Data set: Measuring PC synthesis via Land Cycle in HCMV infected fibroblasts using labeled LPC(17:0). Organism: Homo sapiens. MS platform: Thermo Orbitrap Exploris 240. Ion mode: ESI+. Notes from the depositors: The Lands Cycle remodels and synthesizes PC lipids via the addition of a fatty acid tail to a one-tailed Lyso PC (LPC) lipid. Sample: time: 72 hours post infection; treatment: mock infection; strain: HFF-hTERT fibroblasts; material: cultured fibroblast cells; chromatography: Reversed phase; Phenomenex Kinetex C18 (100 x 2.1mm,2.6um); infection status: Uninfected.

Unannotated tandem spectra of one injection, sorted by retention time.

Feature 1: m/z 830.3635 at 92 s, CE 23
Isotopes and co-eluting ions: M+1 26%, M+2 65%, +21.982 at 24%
96.9219	12
112.8956	100
114.8929	41
202.0893	12
228.9618	24
288.7693	23
404.6865	16
406.6840	20
520.6031	16
522.6008	27
538.5746	18
578.5567	11
580.5601	11
596.5313	20

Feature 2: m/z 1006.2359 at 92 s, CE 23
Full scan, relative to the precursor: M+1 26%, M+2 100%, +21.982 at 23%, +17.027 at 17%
112.8956	100
114.8931	31
202.0893	21
228.9656	54
522.6014	15
580.5593	15
582.5579	17
596.5322	19
598.5257	20
683.8839	15
694.4727	16
698.4698	15
771.6086	14
876.9551	18

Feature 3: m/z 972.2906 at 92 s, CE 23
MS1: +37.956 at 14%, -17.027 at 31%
112.8956	44
153.1519	26
228.9617	41
446.6730	36
448.6683	36
562.5895	47
564.5837	86
566.5793	36
622.5428	60
624.5405	33
680.5026	100
682.4952	45
794.4119	29
798.4167	39

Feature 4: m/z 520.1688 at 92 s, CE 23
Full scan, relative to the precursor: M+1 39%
89.0599	2
112.8959	3
162.9134	1
208.2159	1
228.9611	4
302.3378	2
520.1685	100

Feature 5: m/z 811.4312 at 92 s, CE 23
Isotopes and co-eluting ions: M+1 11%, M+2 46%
112.8958	45
145.0138	14
193.6453	12
202.0777	100

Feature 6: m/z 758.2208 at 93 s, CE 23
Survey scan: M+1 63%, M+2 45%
228.9644	49
281.0521	35
283.0492	22
299.0615	100
300.0621	35
301.0602	42
357.0691	29
359.0270	33
415.0363	42
416.0364	27
429.0904	46
430.0904	40
431.0870	51
505.1053	45

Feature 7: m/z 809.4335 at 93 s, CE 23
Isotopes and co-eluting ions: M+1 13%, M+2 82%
87.0740	16
108.1218	15
110.8689	17
112.8957	21
202.0777	100
203.0853	21
210.8834	15
221.8573	20
228.9629	56
228.9773	25
328.2134	16
578.5594	24
743.7662	16

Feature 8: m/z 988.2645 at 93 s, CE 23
112.8955	81
114.8934	33
202.0777	100
263.0628	13
520.6033	14
562.5883	16
578.5631	26
580.5584	23
582.5618	17
636.5204	15
638.5161	14
668.8589	13
680.5074	15
696.4745	51

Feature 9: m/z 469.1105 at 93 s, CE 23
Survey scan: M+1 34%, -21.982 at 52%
67.9252	1
228.9694	3
237.0749	2
357.8441	1
360.2836	1
375.6668	1
469.1101	100

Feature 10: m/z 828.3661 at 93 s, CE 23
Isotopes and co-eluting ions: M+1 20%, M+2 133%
96.9218	11
112.8957	100
114.8933	21
202.0777	42
288.7683	12
404.6858	16
420.6600	18
520.6026	16
522.6011	20
536.5748	12
538.5731	12
580.5586	20
594.5336	18
596.5291	15

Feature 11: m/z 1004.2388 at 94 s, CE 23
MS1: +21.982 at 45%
112.8956	100
114.8934	18
129.8460	13
214.9444	13
228.2022	12
228.9573	22
228.9722	25
396.1600	12
522.6000	20
578.5583	13
580.5564	20
596.5335	18
696.4751	16
756.4233	13

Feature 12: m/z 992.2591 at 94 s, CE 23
112.8955	100
114.8934	36
202.0772	97
203.0828	17
313.7187	15
566.5812	28
580.5570	20
582.5562	36
584.5529	14
640.5125	20
680.5046	14
698.4717	20
700.4711	18
816.3863	28

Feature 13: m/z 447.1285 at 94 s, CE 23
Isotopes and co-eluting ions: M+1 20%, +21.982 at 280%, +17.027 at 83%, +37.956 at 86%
96.9221	18
202.0775	100
203.0849	13
228.9711	38
245.8335	15
294.1385	12
304.3241	15
349.9555	12
384.7576	13

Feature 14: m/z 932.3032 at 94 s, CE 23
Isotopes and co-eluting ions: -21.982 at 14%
100.9264	14
112.8958	85
114.8932	16
144.9821	14
147.1366	13
155.1718	13
202.0776	100
203.0817	20
228.9647	44
324.9216	16
381.3297	14
431.2738	14
580.5571	17

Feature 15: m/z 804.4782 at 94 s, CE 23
127.8829	22
228.9634	100
358.0471	19
450.6656	40
452.6619	38
568.5768	27

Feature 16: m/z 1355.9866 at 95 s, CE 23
202.0780	51
794.4244	17
796.4211	27
798.4113	49
800.4085	15
810.3923	18
812.3933	75
814.3868	100
816.3834	53
818.3853	19
828.3673	45
830.3630	60
832.3604	24
834.3585	21

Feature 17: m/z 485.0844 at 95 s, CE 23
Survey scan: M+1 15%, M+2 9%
76.0131	61
114.1153	59
171.0227	60
205.1267	58
228.9588	100
228.9705	77
243.8120	67
274.3245	58
311.7051	65
437.9199	66

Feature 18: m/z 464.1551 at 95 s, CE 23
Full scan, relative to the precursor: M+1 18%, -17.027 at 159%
53.9369	44
112.8959	77
202.0893	100
228.9603	64
228.9729	60
236.1925	47
238.9166	50
316.0152	61

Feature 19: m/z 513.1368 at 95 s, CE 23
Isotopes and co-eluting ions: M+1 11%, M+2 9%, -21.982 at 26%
55.0641	2
57.0543	3
114.8733	2
139.9701	2
176.9161	2
228.9615	2
257.2397	2
404.8850	2
513.1373	100

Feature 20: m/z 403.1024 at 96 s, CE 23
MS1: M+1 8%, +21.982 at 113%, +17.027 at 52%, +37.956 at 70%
75.0837	79
112.8959	80
184.0159	58
222.2786	66
228.9617	100
246.9919	58
298.9655	67
340.7564	66

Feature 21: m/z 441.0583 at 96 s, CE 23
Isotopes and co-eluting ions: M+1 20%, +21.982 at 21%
61.9459	50
67.0491	52
72.8927	47
113.9263	56
115.0971	57
197.8137	55
202.0893	99
213.1926	52
228.9626	100
401.0725	51

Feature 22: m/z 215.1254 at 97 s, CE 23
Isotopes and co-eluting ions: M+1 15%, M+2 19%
56.0417	1
108.9049	1
115.9895	1
173.0683	1
201.0240	3
215.1252	100

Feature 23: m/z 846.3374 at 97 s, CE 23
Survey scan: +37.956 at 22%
110.8924	11
112.8957	100
114.8932	44
202.0892	17
228.9682	11
288.7677	11
304.7425	16
420.6599	21
422.6582	14
496.5887	14
538.5756	17
554.5505	18
596.5333	16
610.5106	13

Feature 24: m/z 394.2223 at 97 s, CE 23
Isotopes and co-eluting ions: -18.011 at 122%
54.0231	28
77.9128	41
130.9813	29
228.9634	100
251.0109	32
304.9568	33
362.0889	32

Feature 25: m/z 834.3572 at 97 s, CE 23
112.8957	100
114.8931	55
228.9710	69
299.0623	22
355.0711	59
356.0698	29
357.0693	44
406.6831	22
417.0339	21
524.5985	30
540.5710	22
542.5676	28
582.5552	27
600.5253	21

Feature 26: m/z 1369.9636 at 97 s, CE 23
202.0892	39
810.3931	30
812.3897	96
814.3880	63
826.3696	35
828.3655	100
830.3622	90
832.3569	33
844.3400	29
848.3312	24
980.2148	18
982.4688	18
1177.7158	18
1260.1312	19

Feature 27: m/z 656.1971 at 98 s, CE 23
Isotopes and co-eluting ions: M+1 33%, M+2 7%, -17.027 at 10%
71.0260	43
71.0284	46
202.0895	80
228.9678	100
265.8777	38
402.3049	36
562.1486	41

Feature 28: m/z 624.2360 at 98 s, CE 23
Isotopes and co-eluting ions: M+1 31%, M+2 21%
110.0115	67
228.9613	100
264.8777	66
272.7948	76
542.1056	72
564.3395	70
591.5833	74

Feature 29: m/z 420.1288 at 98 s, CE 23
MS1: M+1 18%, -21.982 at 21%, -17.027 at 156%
63.8897	17
112.8961	23
130.0804	19
132.0386	19
148.0354	19
203.0852	100
228.9601	37
228.9734	37
258.8366	19
293.1786	18
298.7544	18
338.9757	17
413.8567	21

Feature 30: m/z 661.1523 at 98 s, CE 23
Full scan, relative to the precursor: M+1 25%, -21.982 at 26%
148.8901	1
193.0997	1
228.9605	2
237.0758	5
461.9018	1
661.1513	100

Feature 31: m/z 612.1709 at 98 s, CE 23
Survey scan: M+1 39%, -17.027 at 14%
68.0929	12
72.8807	12
112.8958	16
148.1003	12
221.0837	15
228.9708	33
239.0950	23
249.9018	12
267.7673	14
281.0514	14
355.0690	74
356.0703	40
357.0673	100
393.0492	12

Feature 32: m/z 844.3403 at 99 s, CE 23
89.0347	10
96.9221	18
112.8957	100
114.8932	20
228.9663	22
304.7419	15
420.6591	22
422.6581	10
434.8271	9
441.1043	9
501.0255	9
520.6042	17
536.5775	14
594.5351	14

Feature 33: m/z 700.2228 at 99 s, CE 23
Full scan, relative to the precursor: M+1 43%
176.8698	51
202.0893	100
204.7877	57
228.9664	93
397.9114	61
410.0510	54

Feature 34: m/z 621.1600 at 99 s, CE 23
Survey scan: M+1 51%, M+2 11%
80.0347	1
87.9785	1
112.8394	1
149.0235	2
193.0495	9
202.0658	2
228.9684	1
237.0757	4
372.7153	1
382.0674	1
382.8347	1
493.7272	1
577.1331	16
621.1591	100

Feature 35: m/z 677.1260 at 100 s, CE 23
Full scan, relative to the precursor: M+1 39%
102.1103	53
128.1402	44
154.0131	46
167.0858	50
202.0893	91
210.8945	45
228.9704	100
303.7487	53
503.0256	46
624.2028	57
677.1255	66

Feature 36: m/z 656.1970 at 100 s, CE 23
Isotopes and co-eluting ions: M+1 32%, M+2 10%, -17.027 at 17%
79.0530	32
167.9811	35
203.0708	27
225.9241	31
228.9684	100
290.7676	40
532.2944	37

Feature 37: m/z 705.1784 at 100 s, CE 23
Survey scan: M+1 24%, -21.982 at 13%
89.8912	2
105.0533	2
133.0857	2
135.0629	2
203.0854	12
228.9679	5
237.0759	4
269.9928	2
387.0482	2
687.1492	6
705.1779	100

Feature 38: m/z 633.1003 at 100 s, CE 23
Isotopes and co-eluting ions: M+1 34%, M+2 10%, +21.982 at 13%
90.0519	100
124.0115	77
148.0150	88
179.0529	90
200.0576	89
327.9299	99
331.0613	98
428.4003	94
484.5637	96

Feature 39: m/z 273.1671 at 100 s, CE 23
66.9577	2
76.9197	2
88.0315	2
96.9218	2
100.1129	2
146.8969	2
147.0423	2
154.0599	2
189.1001	2
225.7818	2
251.3003	2
273.1672	100

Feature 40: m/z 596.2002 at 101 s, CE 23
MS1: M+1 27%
93.9155	1
112.8958	1
228.9643	1
230.9071	1
425.7172	1
596.1995	100

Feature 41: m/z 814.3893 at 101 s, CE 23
96.9219	24
112.8957	100
114.8933	34
228.9678	21
404.6860	21
406.6848	18
446.6703	20
448.6679	27
520.6042	22
522.5996	29
524.5982	26
564.5836	18
580.5587	24
582.5581	26

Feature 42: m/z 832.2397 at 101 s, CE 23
112.8957	81
114.8930	44
221.0846	17
281.0511	18
288.7695	15
299.0610	20
355.0696	100
415.0368	20
429.0902	17
524.5978	22
538.5731	15
582.5600	18
596.5308	15
598.5308	23

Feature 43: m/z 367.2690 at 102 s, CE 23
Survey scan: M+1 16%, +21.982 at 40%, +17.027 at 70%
88.0756	21
160.0426	63
182.2234	22
228.9634	63
293.7061	18
325.6604	21
334.9564	21
367.2669	100

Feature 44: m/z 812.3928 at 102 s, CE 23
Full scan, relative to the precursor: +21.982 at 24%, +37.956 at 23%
96.9219	19
112.8957	100
114.8931	27
202.0893	22
228.9668	29
370.7995	16
406.6848	16
446.6703	37
520.6018	27
522.6000	20
564.5845	17
578.5629	31
580.5583	32
638.5215	15

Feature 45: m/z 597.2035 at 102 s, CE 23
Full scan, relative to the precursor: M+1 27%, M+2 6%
95.8871	1
112.8958	1
228.9609	1
251.0252	1
427.1404	1
542.9853	1
585.1136	1
597.2028	100

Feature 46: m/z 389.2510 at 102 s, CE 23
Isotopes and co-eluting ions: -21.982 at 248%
57.9213	4
178.9999	3
231.9698	4
311.1373	6
389.2507	100

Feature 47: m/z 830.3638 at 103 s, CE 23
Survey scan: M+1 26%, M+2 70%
112.8957	100
114.8929	40
202.0892	14
228.9688	24
388.7134	12
404.6872	19
422.6570	16
520.6029	13
522.5986	26
524.5962	12
536.5784	14
538.5733	19
580.5594	16
596.5332	17

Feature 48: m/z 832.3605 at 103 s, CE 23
112.8958	67
114.8930	33
221.0849	14
281.0510	12
288.7690	16
295.1040	12
299.0622	22
355.0701	100
406.6845	11
415.0379	11
522.6004	18
538.5755	14
540.5690	16
600.5322	12

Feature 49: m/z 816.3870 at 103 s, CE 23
96.9217	31
112.8957	100
114.8935	38
272.7954	18
404.6865	21
406.6832	23
446.6720	18
448.6670	44
450.6635	20
522.6011	38
524.5978	33
580.5614	36
582.5558	47
640.1136	17

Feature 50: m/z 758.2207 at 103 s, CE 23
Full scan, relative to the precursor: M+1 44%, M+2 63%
149.0451	21
221.0848	19
228.9576	10
228.9722	13
239.0954	18
281.0506	38
295.1042	13
299.0614	100
341.0180	12
355.0697	52
359.0289	33
415.0366	38
429.0886	71
503.1080	65

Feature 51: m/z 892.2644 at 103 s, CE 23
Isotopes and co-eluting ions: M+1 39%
96.9221	13
112.8957	61
114.8930	45
228.9587	24
228.9728	26
237.0754	100
385.0887	14
429.1180	64
473.1457	26
498.9276	13
621.1606	48
665.1850	42
813.2001	44
857.2263	56

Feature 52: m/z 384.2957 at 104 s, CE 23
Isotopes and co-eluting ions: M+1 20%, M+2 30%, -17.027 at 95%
58.8960	70
176.2066	67
193.0486	100
202.9603	67
228.9662	87
259.2521	84
338.4069	73
351.9561	74
359.0769	72
377.3100	69

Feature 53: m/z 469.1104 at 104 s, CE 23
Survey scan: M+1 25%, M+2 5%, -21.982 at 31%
73.0812	1
78.0373	1
186.9118	1
228.9704	1
237.0755	1
330.3572	1
469.1101	100

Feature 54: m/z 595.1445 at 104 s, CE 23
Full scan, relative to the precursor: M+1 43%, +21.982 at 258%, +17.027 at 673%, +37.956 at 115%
67.0653	28
112.8959	100
228.9696	57
335.2272	29
344.3919	37
366.8040	30
466.2974	31
468.5606	34

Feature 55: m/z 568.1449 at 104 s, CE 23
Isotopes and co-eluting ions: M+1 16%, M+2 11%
69.0079	44
119.1313	45
140.0977	44
202.0893	100
477.3849	52
516.8813	53
521.4951	52

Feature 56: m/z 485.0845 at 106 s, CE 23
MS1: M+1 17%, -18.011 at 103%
61.0647	64
89.0594	92
228.9715	100
301.3064	88
470.9910	94

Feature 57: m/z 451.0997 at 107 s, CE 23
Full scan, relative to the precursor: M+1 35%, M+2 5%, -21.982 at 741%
451.0994	100
451.2305	1

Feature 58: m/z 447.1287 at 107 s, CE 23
75.0332	86
83.9513	86
87.9688	94
181.1442	90
228.9616	100
370.4151	100
376.2484	87
395.2009	93

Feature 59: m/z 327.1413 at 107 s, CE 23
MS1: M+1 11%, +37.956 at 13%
271.0788	1
327.1413	100

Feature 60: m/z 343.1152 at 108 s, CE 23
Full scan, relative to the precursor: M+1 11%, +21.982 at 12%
50.7285	73
53.3515	73
64.4917	64
88.6701	70
101.5060	81
110.8692	75
128.1654	66
253.3745	67
296.4756	100

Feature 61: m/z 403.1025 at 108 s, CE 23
131.0981	62
193.0498	100
209.0457	59
228.9629	91
286.9034	63
362.9048	68

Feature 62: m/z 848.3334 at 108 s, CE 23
112.8957	36
114.8931	16
193.0493	48
237.0756	100
385.0916	26
422.6576	10
429.1180	74
473.1442	9
577.1348	29
614.5025	7
621.1589	87
665.1851	9
769.1753	40
813.2010	78

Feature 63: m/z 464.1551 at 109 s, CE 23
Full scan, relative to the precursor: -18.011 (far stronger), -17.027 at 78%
59.8892	73
112.8958	100
143.8943	68
203.0860	84
291.9611	68
306.7174	69
348.7042	70
384.3315	70
435.3171	70

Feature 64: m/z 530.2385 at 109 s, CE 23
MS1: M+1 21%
228.9640	100
332.7246	57
374.8731	66
406.8974	57
408.4577	79
414.9997	62
456.4556	56

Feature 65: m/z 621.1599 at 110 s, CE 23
87.9144	1
93.9743	1
149.0234	2
178.1523	1
193.0500	9
228.9702	1
237.0763	5
577.1338	16
621.1595	100

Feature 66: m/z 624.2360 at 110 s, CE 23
118.0659	31
221.9639	29
228.9680	100
460.4860	28
500.0039	32
524.3813	30

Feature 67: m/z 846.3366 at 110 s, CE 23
112.8956	100
114.8933	44
121.1617	15
122.9488	14
206.8214	12
304.7427	17
420.6594	25
535.7431	13
538.5750	27

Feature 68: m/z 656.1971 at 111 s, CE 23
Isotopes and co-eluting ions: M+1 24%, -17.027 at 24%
69.4032	56
88.6646	51
90.4150	57
154.2578	57
228.9670	100
427.6039	59

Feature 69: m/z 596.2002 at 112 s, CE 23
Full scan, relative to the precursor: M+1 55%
228.9664	1
596.1995	100

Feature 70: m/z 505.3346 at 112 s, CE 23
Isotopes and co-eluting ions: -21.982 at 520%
62.0423	1
104.0559	1
107.9411	2
228.9639	2
447.0651	2
469.1613	2
505.3342	100

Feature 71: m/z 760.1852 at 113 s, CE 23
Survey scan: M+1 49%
112.8958	21
193.0495	100
281.0514	33
299.0619	44
301.0581	23
355.0695	20
385.0929	38
415.0351	23
429.0894	30
430.0886	27
431.0866	36
505.1067	31
577.1348	53
725.1437	25

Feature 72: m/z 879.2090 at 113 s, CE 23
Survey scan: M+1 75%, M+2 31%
112.8959	100
114.8936	48
156.2059	24
157.8249	24
225.2063	25
228.9690	43
238.9250	27
451.1002	39
605.3735	25
828.9378	26

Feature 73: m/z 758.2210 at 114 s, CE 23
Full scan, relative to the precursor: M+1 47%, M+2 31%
149.0453	12
167.0555	10
221.0844	14
239.0955	17
281.0509	35
295.1038	10
299.0618	100
341.0178	16
355.0704	49
359.0286	30
415.0360	52
429.0883	55
503.1076	47
758.2260	11

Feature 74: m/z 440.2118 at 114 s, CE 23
116.1368	1
125.8626	1
153.8032	1
228.9589	2
228.9728	2
286.7696	1
308.1244	1
425.9450	1
440.2119	100

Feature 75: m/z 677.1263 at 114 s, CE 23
84.8886	51
163.0272	51
202.0894	81
212.2148	58
228.9662	100
233.8932	49
327.7172	54
347.6996	54
482.7078	58
548.2575	56
617.0621	57
624.2694	56
644.1829	49
677.1257	77

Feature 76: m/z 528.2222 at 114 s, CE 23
66.9247	76
78.9501	63
83.0847	73
116.9471	67
180.0902	77
270.1913	91
300.9704	100
309.2564	73
454.4785	87
463.9008	84

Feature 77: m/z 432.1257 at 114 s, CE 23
126.9881	1
150.1888	1
158.1262	2
175.9087	2
228.9689	2
330.1779	1
388.0999	8
432.1262	100

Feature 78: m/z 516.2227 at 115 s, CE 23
122.9275	73
163.9484	73
185.0361	73
228.9647	93
316.7217	73
436.1955	87
466.4700	100

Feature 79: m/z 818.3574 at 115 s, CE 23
96.9221	5
98.9946	3
112.8960	15
113.0596	100
114.8932	7
173.0963	7
202.0891	6
228.9712	4
323.9427	4
323.9678	4
421.1858	6
475.3434	4
729.3111	12
736.3950	3

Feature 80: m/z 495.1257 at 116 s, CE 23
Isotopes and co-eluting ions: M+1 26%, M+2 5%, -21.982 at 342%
228.9668	1
495.1257	100

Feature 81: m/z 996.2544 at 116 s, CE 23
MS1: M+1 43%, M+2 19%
112.8957	12
114.8930	6
149.0236	10
193.0495	100
237.0756	52
385.0915	91
429.1173	43
577.1333	67
621.1590	39
725.1479	6
769.1753	64
813.2003	26
917.1907	10
961.2159	75

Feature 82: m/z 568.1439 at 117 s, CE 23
71.0468	57
93.1021	63
112.8956	59
142.8656	53
228.9654	100
300.0933	69

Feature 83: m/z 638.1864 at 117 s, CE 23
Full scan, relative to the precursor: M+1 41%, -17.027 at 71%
112.8956	7
137.1014	4
203.0859	20
222.8812	4
225.8576	4
228.9609	9
228.9727	4
262.9582	4
621.1592	100

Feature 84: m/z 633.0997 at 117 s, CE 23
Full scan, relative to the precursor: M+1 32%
234.1228	98
398.6675	95
450.3128	89
531.1334	100

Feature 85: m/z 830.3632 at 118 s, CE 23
96.9219	18
112.8957	100
114.8930	33
165.9621	10
228.9678	26
336.9229	10
385.0927	14
402.6899	12
404.6858	12
492.8117	11
522.5992	13
580.5595	19
596.5333	14
656.4916	16

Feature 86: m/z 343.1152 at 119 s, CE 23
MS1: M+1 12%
169.9789	48
202.0893	100
256.8605	50
306.9788	61
343.1146	100

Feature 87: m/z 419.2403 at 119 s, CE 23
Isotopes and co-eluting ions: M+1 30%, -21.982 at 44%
202.0659	1
419.2403	100

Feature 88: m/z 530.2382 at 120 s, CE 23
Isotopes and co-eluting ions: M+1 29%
102.1279	97
228.9646	100
241.7580	52
261.8987	45
509.4477	51

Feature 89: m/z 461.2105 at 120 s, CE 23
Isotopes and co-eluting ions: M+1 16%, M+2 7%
52.8961	1
55.0241	1
69.0903	1
83.0902	1
111.9561	1
112.8954	1
228.9624	2
445.9114	1
461.2105	100

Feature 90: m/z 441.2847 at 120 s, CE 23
70.9575	8
96.9218	10
113.9613	10
202.0893	18
228.9647	11
264.1816	10
311.1293	59
312.1330	100
330.1962	10
409.4033	10
441.2854	23

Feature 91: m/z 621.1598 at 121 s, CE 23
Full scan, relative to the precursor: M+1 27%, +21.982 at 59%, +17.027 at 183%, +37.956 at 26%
149.0233	3
193.0495	13
237.0756	1
577.1335	9
621.1590	100
